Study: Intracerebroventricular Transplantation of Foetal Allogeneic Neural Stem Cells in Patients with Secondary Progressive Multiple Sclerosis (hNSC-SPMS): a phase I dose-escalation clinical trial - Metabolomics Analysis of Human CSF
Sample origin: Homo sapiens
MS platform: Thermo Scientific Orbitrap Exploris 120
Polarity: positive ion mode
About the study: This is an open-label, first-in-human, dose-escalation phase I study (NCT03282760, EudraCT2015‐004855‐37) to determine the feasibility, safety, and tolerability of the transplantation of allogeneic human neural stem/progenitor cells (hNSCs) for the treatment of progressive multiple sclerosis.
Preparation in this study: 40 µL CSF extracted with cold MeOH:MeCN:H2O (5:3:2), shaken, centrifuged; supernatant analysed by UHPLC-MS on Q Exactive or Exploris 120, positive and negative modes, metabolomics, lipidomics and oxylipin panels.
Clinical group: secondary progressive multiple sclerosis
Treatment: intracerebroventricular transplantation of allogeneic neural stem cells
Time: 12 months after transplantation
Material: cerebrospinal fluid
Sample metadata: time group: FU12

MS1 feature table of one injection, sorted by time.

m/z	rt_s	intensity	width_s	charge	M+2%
813.6203	229	2.0e5	4	-	-
772.5852	229	1.7e5	4	-	-
400.7484	229	1.5e5	2	-	-
433.7993	229	7.4e5	2	2	-
95.5018	229	6.4e5	4	-	-
398.7617	229	6.3e5	3	2	-
558.0011	229	6.1e5	2	-	-
151.9497	229	6.0e5	3	-	-
732.5546	229	5.3e5	4	1	-
248.1476	229	5.3e5	5	-	-
394.2418	229	4.5e5	1	-	-
295.8831	229	4.4e5	2	-	-
729.5912	229	3.8e5	5	1	-
444.7637	229	3.7e5	2	-	-
114.5189	229	3.7e5	3	-	-
415.2614	229	3.5e5	3	-	-
556.1729	229	3.2e5	27	-	-
297.8800	229	3.1e5	2	-	-
101.0113	229	2.7e5	2	-	-
340.9053	229	2.4e5	2	-	-
127.9795	229	2.3e5	2	-	-
801.0539	229	2.2e5	2	-	-
130.9582	229	2.1e5	2	-	-
166.9907	229	1.9e5	2	-	-
103.0110	229	1.7e5	2	-	-
428.2693	230	7.6e5	4	-	-
427.2611	230	4.7e5	2	2	-
178.9907	230	4.5e5	4	-	-
703.5754	230	3.9e5	5	1	-
418.7482	230	3.8e5	3	-	-
356.2936	230	3.4e5	4	-	-
167.9634	230	3.1e5	1	-	-
594.1583	230	3.1e5	1	-	-
343.2857	230	2.9e5	2	-	-
811.6695	230	2.6e5	2	-	-
120.0257	230	2.6e5	3	-	-
121.9580	230	2.1e5	3	-	-
115.5175	230	1.6e5	1	-	-
126.9721	230	7.5e5	7	-	-
173.9816	230	7.2e5	3	-	-
175.9804	230	4.9e5	3	-	-
414.2813	230	4.5e5	3	-	-
167.0554	230	3.0e5	3	-	-
115.5162	230	2.8e5	2	-	-
213.0113	230	2.4e5	1	-	-
125.9642	230	1.9e5	2	-	-
165.9829	230	1.8e5	3	-	-
116.5243	230	8.1e5	4	-	-
296.0380	230	5.7e5	6	-	-
149.9880	230	4.0e5	4	-	-
555.1764	230	3.9e5	34	-	-
104.0084	230	2.5e5	3	-	-
314.2771	230	2.4e5	4	-	-
595.1556	230	2.1e5	2	-	-
743.1942	230	1.9e5	1	-	-
83.0605	230	2.0e5	2	-	-
429.0887	230	2.0e5	2	-	-
161.4942	230	1.9e5	2	-	-
105.0164	231	1.9e5	2	-	-
544.3402	231	3.0e5	1	-	-
200.9724	231	2.9e5	6	-	-
101.0118	231	2.4e5	2	-	-
186.9562	231	1.9e5	2	-	-
77.0011	231	1.7e5	2	-	-
119.5163	231	1.5e5	2	-	-
357.3015	231	3.0e5	4	-	-
299.6331	231	3.0e5	2	-	-
389.1119	231	1.9e5	2	-	-
160.9725	231	1.5e5	1	-	-
150.0142	232	4.0e5	9	-	-
249.9390	232	3.0e5	4	-	-
251.9346	232	2.8e5	3	-	-
521.1358	232	4.0e5	17	-	-
756.6397	232	4.4e5	2	-	-
837.7105	232	2.2e5	3	-	-
891.7129	233	4.4e5	2	-	-
108.0231	233	2.3e5	5	-	-
836.2329	233	5.8e5	2	-	-
756.6872	233	4.3e5	4	-	-
756.3050	233	4.1e5	2	-	-
722.0189	233	3.7e5	4	-	-
721.4319	233	3.5e5	1	-	-
954.0496	233	2.5e5	2	-	-
835.9167	233	8.1e5	4	-	-
112.5197	233	7.4e5	5	-	-
794.0708	233	7.3e5	2	-	-
934.1408	233	5.5e5	6	-	-
73.5318	233	3.5e5	6	-	-
186.9562	233	2.2e5	2	-	-
173.0301	234	5.0e5	12	-	-
959.3839	234	4.4e5	2	-	-
318.8867	234	3.9e5	6	-	-
934.0225	234	3.9e5	2	-	-
886.4063	234	2.6e5	4	-	-
259.0286	234	2.6e5	9	-	-
934.1979	234	7.4e5	2	-	-
934.2593	234	5.4e5	5	-	-
722.0648	234	5.0e5	5	-	-
882.6340	234	4.9e5	4	-	-
132.0037	234	2.7e5	11	-	-
107.5175	234	1.8e5	2	-	-
934.3766	234	8.2e5	3	-	-
756.3527	234	7.1e5	2	-	-
882.4665	234	6.5e5	3	-	-
794.3717	234	5.3e5	4	-	-
882.6889	234	5.0e5	2	-	-
722.3381	234	4.4e5	5	-	-
174.9534	234	3.4e5	5	-	-
98.0161	234	3.3e5	3	-	-
934.5520	234	3.1e5	3	-	-
885.5217	234	2.4e5	4	-	-
456.1681	234	2.3e5	5	-	-
756.4003	234	6.2e5	3	1	-
722.1112	234	6.1e5	3	-	-
933.9636	234	3.7e5	4	-	-
836.2859	234	3.6e5	2	-	-
891.6468	234	3.0e5	5	-	-
147.9837	234	1.9e5	11	-	-
835.9692	235	8.2e5	5	-	-
836.1795	235	7.8e5	1	-	-
882.5775	235	7.6e5	3	-	-
794.3208	235	6.3e5	4	-	-
119.0295	235	6.0e5	6	-	-
757.1549	235	3.8e5	2	-	-
793.9704	235	3.1e5	4	-	-
722.3851	235	2.6e5	2	-	-
185.9834	235	1.8e5	2	-	-
836.1273	235	6.8e5	4	-	-
835.7578	235	6.4e5	4	-	-
934.0816	235	6.1e5	3	-	-
721.1485	235	3.7e5	2	-	-
841.2807	235	3.4e5	2	-	-
955.0468	235	3.0e5	2	-	-
119.5280	235	2.8e5	4	-	-
201.9909	235	2.1e5	17	-	-
934.3173	235	7.5e5	3	-	-
794.0212	235	5.5e5	3	-	-
794.4206	235	5.1e5	2	-	-
890.6466	235	5.0e5	2	-	-
722.2470	235	4.7e5	5	-	-
722.2921	235	3.7e5	4	-	-
157.9738	235	1.7e5	7	-	-
835.8107	235	7.2e5	3	-	-
882.2438	235	6.6e5	4	-	-
882.2992	235	5.5e5	4	-	-
841.3905	235	2.5e5	2	-	-
157.9885	235	2.0e5	17	-	-
129.9790	235	2.0e5	6	-	-
794.1212	236	7.7e5	3	-	-
722.2018	236	6.3e5	4	-	-
838.9676	236	2.6e5	2	-	-
797.0565	236	3.9e5	3	-	-
98.0157	236	3.2e5	2	-	-
721.3355	236	3.1e5	1	-	-
721.3849	236	3.0e5	2	-	-
794.1706	236	7.2e5	5	-	-
794.2694	236	6.9e5	1	-	-
934.4935	236	3.7e5	2	-	-
690.8455	236	3.0e5	5	-	-
688.4578	236	2.3e5	2	-	-
722.1569	237	6.0e5	3	-	-
756.5916	237	4.8e5	6	-	-
690.9323	237	2.6e5	2	-	-
891.8452	237	3.0e5	1	-	-
77.0011	237	2.0e5	3	-	-
139.0410	237	2.0e5	5	-	-
203.0810	238	2.2e5	5	-	-
103.9556	238	1.9e5	7	-	-
149.9880	238	1.7e5	5	-	-
486.1132	238	1.6e5	3	-	-
141.9950	238	1.5e5	11	-	-
94.5025	238	3.1e5	5	-	-
296.5381	238	2.4e5	4	-	-
456.1681	238	1.7e5	5	-	-
176.0134	238	1.7e5	11	-	-
891.4453	238	1.8e5	3	-	-
429.0889	238	1.7e5	3	-	-
114.5166	238	1.6e5	5	-	-
891.3788	238	2.0e5	2	-	-
340.2847	238	1.3e5	17	-	-
890.3778	239	2.0e5	3	-	-
333.0474	239	1.7e5	10	-	-
174.1277	239	1.1e5	2	-	-
140.9618	239	1.1e5	7	-	-
99.5313	239	1.9e5	5	-	-
83.0605	239	1.7e5	5	-	-
67.9958	239	1.4e5	4	-	-
94.5456	239	1.1e5	6	-	-
271.9165	239	8.7e4	5	-	-
145.0352	239	3.7e5	18	-	-
835.8548	239	1.1e5	2	-	-
193.9891	239	9.9e4	7	-	-
108.5177	240	1.3e5	6	-	-
536.1659	240	1.2e5	5	-	-
119.0294	240	3.7e5	3	-	-
97.9689	240	1.2e5	4	-	-
95.0440	240	1.2e5	7	-	-
116.9621	240	8.4e4	15	-	-
247.9434	240	1.6e5	10	-	-
160.0055	240	1.5e5	6	-	-
